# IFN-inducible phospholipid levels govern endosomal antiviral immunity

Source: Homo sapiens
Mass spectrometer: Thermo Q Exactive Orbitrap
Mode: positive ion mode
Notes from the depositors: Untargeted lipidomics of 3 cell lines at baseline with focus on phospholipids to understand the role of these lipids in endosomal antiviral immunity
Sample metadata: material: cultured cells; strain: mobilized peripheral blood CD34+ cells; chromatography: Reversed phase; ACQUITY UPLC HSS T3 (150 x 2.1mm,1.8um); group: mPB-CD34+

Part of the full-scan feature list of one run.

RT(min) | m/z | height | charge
9.59 | 664.4906 | 2.5e4 | -
9.59 | 239.9777 | 1.2e4 | -
9.59 | 132.1022 | 1.1e4 | -
9.61 | 854.5653 | 3.6e4 | -
9.61 | 502.4465 | 2.1e4 | -
9.61 | 263.1704 | 1.4e4 | -
9.61 | 249.1852 | 1.3e4 | -
9.61 | 244.0338 | 1.3e4 | -
9.62 | 507.4023 | 3.4e4 | -
9.62 | 467.4094 | 2.3e4 | -
9.62 | 262.1501 | 1.5e4 | -
9.62 | 743.5456 | 1.4e4 | -
9.62 | 280.1624 | 1.2e4 | -
9.64 | 727.5721 | 1.2e5 | 1
9.64 | 880.5817 | 7.7e4 | 1
9.64 | 260.1170 | 5.8e4 | -
9.64 | 820.5239 | 5.5e4 | 1
9.64 | 790.6064 | 3.3e4 | -
9.64 | 862.5549 | 3.1e4 | 1
9.64 | 899.5099 | 2.6e4 | 1
9.64 | 862.5088 | 2.1e4 | -
9.64 | 410.7616 | 1.9e4 | -
9.64 | 886.5546 | 1.7e4 | -
9.64 | 859.5135 | 1.5e4 | -
9.65 | 865.5283 | 1.3e5 | 1
9.65 | 840.6218 | 1.1e5 | 1
9.65 | 155.1477 | 5.0e4 | -
9.65 | 793.0525 | 4.8e4 | -
9.65 | 712.4883 | 3.9e4 | -
9.65 | 875.5087 | 2.7e4 | 1
9.65 | 658.5256 | 2.5e4 | -
9.65 | 781.0514 | 2.1e4 | -
9.65 | 883.5099 | 1.9e4 | -
9.65 | 270.2064 | 1.6e4 | -
9.65 | 841.5180 | 1.5e4 | -
9.65 | 279.2319 | 1.5e4 | -
9.65 | 874.5103 | 1.5e4 | -
9.67 | 796.5251 | 5.4e4 | 1
9.67 | 782.0607 | 2.2e4 | -
9.67 | 838.5106 | 2.0e4 | -
